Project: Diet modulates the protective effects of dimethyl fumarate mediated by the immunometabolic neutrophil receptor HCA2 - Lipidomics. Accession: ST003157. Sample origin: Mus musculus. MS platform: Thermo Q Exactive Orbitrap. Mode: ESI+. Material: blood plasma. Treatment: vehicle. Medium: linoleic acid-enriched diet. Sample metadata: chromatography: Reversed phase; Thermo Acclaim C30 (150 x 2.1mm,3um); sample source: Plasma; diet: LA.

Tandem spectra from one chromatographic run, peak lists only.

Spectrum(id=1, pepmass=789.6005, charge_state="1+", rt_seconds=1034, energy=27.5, mz_array=np.array([184.0739,789.6069,185.0771,91.9494,589.4224,439.3799,351.2328,86.0969,567.4428,109.1014,122.9057,350.7923,545.5211,426.3046,93.0698,81.0701]), intensity_array=np.array([999,192,129,97,87,79,59,49,36,29,29,28,28,28,27,24]))

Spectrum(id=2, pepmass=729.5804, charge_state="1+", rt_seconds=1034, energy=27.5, mz_array=np.array([361.2359,729.5785,91.9516,113.9885,477.1174,448.8153,76.0494]), intensity_array=np.array([999,768,366,96,93,92,69]))

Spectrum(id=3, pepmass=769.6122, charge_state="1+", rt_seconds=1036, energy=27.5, mz_array=np.array([769.6129,91.9500,643.9028,212.2412,497.0075,58.8901]), intensity_array=np.array([999,96,29,27,24,23]))

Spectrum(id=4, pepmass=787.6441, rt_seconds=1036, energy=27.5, mz_array=np.array([184.0740,787.6415,185.0775,91.9510,86.0968,543.4331,267.1939,521.4613,279.8800,244.7561,206.0255,424.0435,378.4037,202.2005]), intensity_array=np.array([999,137,110,104,41,40,40,35,25,25,23,23,22,22]))

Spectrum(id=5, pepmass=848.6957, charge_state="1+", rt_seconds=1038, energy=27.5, mz_array=np.array([848.6973,91.9535,675.3237,342.2702,219.1552,232.0912,248.2160,337.8256]), intensity_array=np.array([999,204,56,55,51,51,49,46]))

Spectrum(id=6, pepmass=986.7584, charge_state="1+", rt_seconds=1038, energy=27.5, mz_array=np.array([282.2798,91.9515,184.0738,282.3100,447.3549,555.5145,642.9885,329.8987,231.8799,81.9981,77.9313,83.9699]), intensity_array=np.array([999,159,87,73,44,44,39,39,37,33,32,31]))

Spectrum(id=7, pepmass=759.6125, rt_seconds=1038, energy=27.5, mz_array=np.array([184.0738,759.6085,185.0779,91.9504,495.4378,109.1017,461.3613,591.5902,188.1468,265.1789,152.0588,149.9934]), intensity_array=np.array([999,197,187,185,95,61,57,57,55,50,47,46]))

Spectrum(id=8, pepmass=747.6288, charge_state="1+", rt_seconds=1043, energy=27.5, mz_array=np.array([91.9502,233.1187,184.0739,461.3945,483.2037,286.8645,128.8325,635.1237,79.9687,57.9268]), intensity_array=np.array([999,704,438,392,348,341,334,320,270,238]))

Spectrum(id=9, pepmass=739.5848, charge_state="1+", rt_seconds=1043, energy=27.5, mz_array=np.array([91.9520,739.5806,494.4725,491.0665,577.8038]), intensity_array=np.array([999,947,355,318,269]))

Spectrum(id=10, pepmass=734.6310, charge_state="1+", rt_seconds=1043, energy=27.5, mz_array=np.array([91.9541,184.0740,57.0703,91.9480,71.0859,411.3460,183.1747,109.1016,645.0147,342.1864,517.4303,95.0857,342.9593,292.1663,74.9660,106.1279]), intensity_array=np.array([999,846,578,490,487,448,439,432,402,398,397,395,387,380,361,332]))

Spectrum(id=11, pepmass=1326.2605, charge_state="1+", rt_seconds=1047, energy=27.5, mz_array=np.array([690.6426,91.9509,658.6149,633.5164,651.2937]), intensity_array=np.array([999,816,805,195,186]))

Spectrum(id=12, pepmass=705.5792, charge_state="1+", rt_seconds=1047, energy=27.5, mz_array=np.array([705.5817,91.9497,399.7526,349.8103,143.9023,58.0384]), intensity_array=np.array([999,544,150,142,130,111]))

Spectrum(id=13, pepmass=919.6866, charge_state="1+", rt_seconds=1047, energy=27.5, mz_array=np.array([668.6331,792.6204,851.6894,91.9519,146.9821,86.0965,760.1713,418.7823]), intensity_array=np.array([999,481,237,232,198,184,121,110]))

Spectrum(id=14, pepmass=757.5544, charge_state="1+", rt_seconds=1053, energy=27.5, mz_array=np.array([689.5706,489.3931,467.4117,461.3609,439.3796,90.9769,91.9527,183.1755,95.0859,71.0859,85.1018,109.1016,93.1048]), intensity_array=np.array([999,275,225,136,129,121,72,61,35,33,24,23,20]))

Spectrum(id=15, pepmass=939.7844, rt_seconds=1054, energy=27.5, mz_array=np.array([184.0738,91.9533,784.1046,371.9780,698.3221,126.8924,186.1653,245.8193,397.8949,193.0914,119.8506,90.0999,110.0893]), intensity_array=np.array([999,140,74,64,63,61,59,59,57,56,54,52,51]))

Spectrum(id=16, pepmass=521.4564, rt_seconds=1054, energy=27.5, mz_array=np.array([95.0859,109.1017,57.0704,521.4538,83.0858,91.9535,183.1753,81.0702,67.0545,265.2546,97.1019,93.0373,85.1013,78.8827,326.1022,91.9482,278.6980,69.0700]), intensity_array=np.array([999,697,677,564,545,437,386,380,347,306,304,290,282,280,264,263,260,258]))

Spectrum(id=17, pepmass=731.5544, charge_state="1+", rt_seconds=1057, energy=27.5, mz_array=np.array([690.5732,490.3947,91.9539,440.3850,489.3932,468.4136,467.4089,91.9477,461.3621,417.6952,475.1967,214.8979,541.5194,309.8736]), intensity_array=np.array([999,148,135,116,113,111,83,83,60,58,53,52,51,48]))

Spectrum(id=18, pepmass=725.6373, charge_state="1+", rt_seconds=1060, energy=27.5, mz_array=np.array([91.9510,626.1124,543.5096,297.3084]), intensity_array=np.array([999,167,156,128]))

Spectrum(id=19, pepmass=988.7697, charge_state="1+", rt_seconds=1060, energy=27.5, mz_array=np.array([282.2801,308.2962,91.9529,90.9772,967.2833,84.9639,108.9638]), intensity_array=np.array([999,472,207,70,60,48,44]))

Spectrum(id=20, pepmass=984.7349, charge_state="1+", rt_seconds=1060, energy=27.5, mz_array=np.array([91.9499,120.9665,402.2395,552.5358,703.4728,605.4830,463.2254,640.4755,610.8976,149.9577,246.2618,112.9364,145.9328,75.0503]), intensity_array=np.array([999,627,563,291,281,278,269,232,217,215,212,206,202,188]))

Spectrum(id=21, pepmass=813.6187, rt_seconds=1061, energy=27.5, mz_array=np.array([184.0741,91.9502,86.0966,293.2113,185.0789,350.1585,57.0704,606.7197,730.5814,85.1013,114.0917,710.8382,166.8670]), intensity_array=np.array([999,86,53,43,37,36,32,29,28,28,28,27,24]))

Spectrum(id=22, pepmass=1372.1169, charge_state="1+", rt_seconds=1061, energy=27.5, mz_array=np.array([705.5339,704.6380,825.6547,1318.2489,418.3997,447.9674,208.2137,272.1082,278.9660,653.9343,380.6772]), intensity_array=np.array([999,768,728,695,684,648,639,626,617,587,558]))

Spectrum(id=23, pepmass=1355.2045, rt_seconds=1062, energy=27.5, mz_array=np.array([689.5712,467.4105,468.4152,439.3792,489.3926,440.3812,469.4158,461.3596,183.1749,411.3469,95.0858,470.4111,211.2047,109.1016,481.9671,433.3299,134.0353]), intensity_array=np.array([999,213,143,113,113,98,94,86,59,56,49,39,36,33,30,29,28]))

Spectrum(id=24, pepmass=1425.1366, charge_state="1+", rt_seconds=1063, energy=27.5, mz_array=np.array([689.5719,690.5800,1194.1904,217.3182,176.6033,232.4295]), intensity_array=np.array([999,857,156,152,136,119]))

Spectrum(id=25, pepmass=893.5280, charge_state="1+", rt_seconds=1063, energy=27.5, mz_array=np.array([90.9770,91.9508,158.9646,551.6635,608.0186,527.6017,182.7776,226.9512,353.7194,124.8889,84.9134,62.0512]), intensity_array=np.array([999,898,738,271,234,223,223,216,206,192,155,152]))

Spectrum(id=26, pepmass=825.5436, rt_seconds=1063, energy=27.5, mz_array=np.array([91.9507,704.2712,436.3651,90.0087,216.9856,188.7876]), intensity_array=np.array([999,147,143,139,134,128]))

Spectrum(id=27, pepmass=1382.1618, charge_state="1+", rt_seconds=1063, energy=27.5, mz_array=np.array([715.5872,689.5712,515.4092,433.3296,493.4272,467.4121,489.3923,439.3792,461.3621,411.3486,543.4404,521.4573,183.1747]), intensity_array=np.array([999,495,88,72,70,64,61,58,56,55,51,41,29]))

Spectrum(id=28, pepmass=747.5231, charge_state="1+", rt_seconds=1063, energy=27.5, mz_array=np.array([80.9482,689.5648,91.9492,311.2661,569.8433,222.7830,488.0225,199.1878,268.3060,175.0968,155.0803,66.9670]), intensity_array=np.array([999,283,246,93,88,76,74,72,72,67,65,60]))

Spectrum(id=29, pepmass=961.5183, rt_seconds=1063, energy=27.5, mz_array=np.array([226.9523,158.9648,90.9770,91.9546,91.9482,689.5696,190.7843,795.0832,618.7026]), intensity_array=np.array([999,728,412,292,284,151,125,123,117]))

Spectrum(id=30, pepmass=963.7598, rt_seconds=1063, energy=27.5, mz_array=np.array([282.2799,283.2836,91.9541,91.9482,854.5847,772.5710,347.6969,772.7100,97.0890]), intensity_array=np.array([999,495,341,331,183,181,171,154,151]))

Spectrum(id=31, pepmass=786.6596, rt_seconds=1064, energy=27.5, mz_array=np.array([184.0739,91.9492,86.0971,339.2905,95.0862]), intensity_array=np.array([999,60,33,26,24]))

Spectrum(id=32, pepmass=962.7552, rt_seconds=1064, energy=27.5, mz_array=np.array([282.2798,158.9649,91.9515,226.9520,90.9770,254.2480,778.3648,779.6673,887.0748,540.1918,348.7736,169.1061]), intensity_array=np.array([999,277,247,177,164,158,83,80,77,74,70,69]))

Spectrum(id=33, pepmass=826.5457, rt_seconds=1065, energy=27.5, mz_array=np.array([411.3488,184.0732,754.6922,609.5036,95.0861,779.6432,85.1013,256.0370]), intensity_array=np.array([999,895,595,583,562,519,491,450]))

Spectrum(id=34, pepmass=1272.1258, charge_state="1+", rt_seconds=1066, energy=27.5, mz_array=np.array([689.5711,605.5494,91.9535,489.3935,467.4092,439.3770,461.3575,91.9474,661.4924,244.8609,466.9715,400.7987,114.9148,231.1416]), intensity_array=np.array([999,498,172,112,94,58,47,42,42,40,37,37,35,30]))

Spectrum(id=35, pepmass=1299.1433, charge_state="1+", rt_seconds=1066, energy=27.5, mz_array=np.array([715.5855,716.5885,91.9502,689.5701,690.5699,632.5651,631.5554,974.8205,139.8696,120.0988,307.2467,98.9202,100.0639]), intensity_array=np.array([999,697,660,463,437,356,224,172,167,125,118,111,111]))

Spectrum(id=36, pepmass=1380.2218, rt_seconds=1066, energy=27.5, mz_array=np.array([660.6230,741.5978,742.6015,661.6293,785.6334,440.3813,682.6065,403.2173,209.8031]), intensity_array=np.array([999,734,727,652,427,364,347,325,298]))

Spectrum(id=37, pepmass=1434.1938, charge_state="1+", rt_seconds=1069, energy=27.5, mz_array=np.array([741.6024,715.5865,541.4243,519.4426,439.3799,461.3619,183.1747,433.3292,411.3474,741.7401,521.4595]), intensity_array=np.array([999,436,176,105,87,78,35,32,29,23,22]))

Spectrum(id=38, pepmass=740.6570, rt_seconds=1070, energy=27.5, mz_array=np.array([91.9519,522.4531,95.0863,183.1759,519.4438,441.3868,109.1017,442.3867,57.0705,523.4561,74.0969,521.4467,651.6479,443.3955,184.1789,541.4219,81.0704,439.3815]), intensity_array=np.array([999,841,785,604,478,471,456,440,410,397,369,349,305,303,302,292,277,257]))

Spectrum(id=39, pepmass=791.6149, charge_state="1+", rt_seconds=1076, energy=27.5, mz_array=np.array([791.6193,591.4370,91.9534,439.3763,57.0703,184.0745,461.3631,109.1016,91.9483,533.4457]), intensity_array=np.array([999,353,256,222,204,190,162,157,146,132]))

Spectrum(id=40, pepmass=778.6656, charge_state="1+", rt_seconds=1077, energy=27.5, mz_array=np.array([91.9519,60.0563,60.0812,215.9978,456.9195,310.0754,91.9468,252.9643,55.0729]), intensity_array=np.array([999,364,359,271,254,237,217,215,161]))

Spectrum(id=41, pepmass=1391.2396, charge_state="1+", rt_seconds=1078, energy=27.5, mz_array=np.array([672.6283,673.6320,742.6064,741.6031,541.4259,519.4420,542.4279,461.3621,439.3782,672.7448,742.4818,440.3785,520.4443,1334.4927,462.3618,1064.7566,163.2091]), intensity_array=np.array([999,976,639,572,92,66,65,63,59,38,35,33,28,23,22,21,21]))

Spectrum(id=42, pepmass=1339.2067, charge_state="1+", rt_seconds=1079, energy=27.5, mz_array=np.array([672.6283,689.5699,779.1912,236.8254,441.2042,525.0158,159.0744,606.4493,527.0189]), intensity_array=np.array([999,169,40,37,35,34,34,33,33]))

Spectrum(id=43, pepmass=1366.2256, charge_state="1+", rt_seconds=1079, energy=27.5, mz_array=np.array([672.6292,673.6328,716.5921,715.5804,905.6831,146.9912]), intensity_array=np.array([999,798,309,219,81,64]))

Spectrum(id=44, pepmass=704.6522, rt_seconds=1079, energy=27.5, mz_array=np.array([704.6591,91.9507,184.0740,520.5122,677.5055,404.2960,333.0924,140.9484,62.9242]), intensity_array=np.array([999,392,118,99,92,89,88,82,76]))

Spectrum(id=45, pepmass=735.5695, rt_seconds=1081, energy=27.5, mz_array=np.array([349.2160,91.9512,735.5670,367.2249,574.0461,693.7732,669.2236,98.9669,329.0021]), intensity_array=np.array([999,756,733,666,351,319,318,285,269]))

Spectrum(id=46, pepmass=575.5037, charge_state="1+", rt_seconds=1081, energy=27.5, mz_array=np.array([91.9507,83.0857,575.5079,71.0856,81.0703,260.8353,168.1505,91.9569]), intensity_array=np.array([999,760,758,650,638,576,520,496]))

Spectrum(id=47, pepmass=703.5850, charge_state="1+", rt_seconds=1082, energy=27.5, mz_array=np.array([703.5829,184.0742,371.1325,323.7141,95.0865,91.9508,234.2489]), intensity_array=np.array([999,318,224,221,197,184,170]))

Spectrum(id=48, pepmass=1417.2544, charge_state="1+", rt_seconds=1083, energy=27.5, mz_array=np.array([767.6190,672.6253,122.9257,132.2012,221.4447,173.2678,105.5433]), intensity_array=np.array([999,782,131,130,122,120,110]))

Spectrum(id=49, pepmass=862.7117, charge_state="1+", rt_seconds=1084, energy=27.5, mz_array=np.array([862.7158,91.9529,340.0747,326.3866,127.8837,249.2735]), intensity_array=np.array([999,330,112,90,88,86]))

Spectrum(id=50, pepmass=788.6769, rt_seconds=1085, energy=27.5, mz_array=np.array([184.0740,491.4112,95.0859,86.0968,81.0700,599.5007,155.1430,91.9544,91.9485,498.5391,185.0765,67.0545]), intensity_array=np.array([999,97,54,48,41,40,33,32,30,22,22,21]))

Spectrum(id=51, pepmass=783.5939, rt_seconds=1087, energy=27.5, mz_array=np.array([184.0742,91.9538,185.0790,189.1018,342.7212,191.9513,600.5211,490.7411,80.9046]), intensity_array=np.array([999,216,209,177,176,162,159,156,129]))
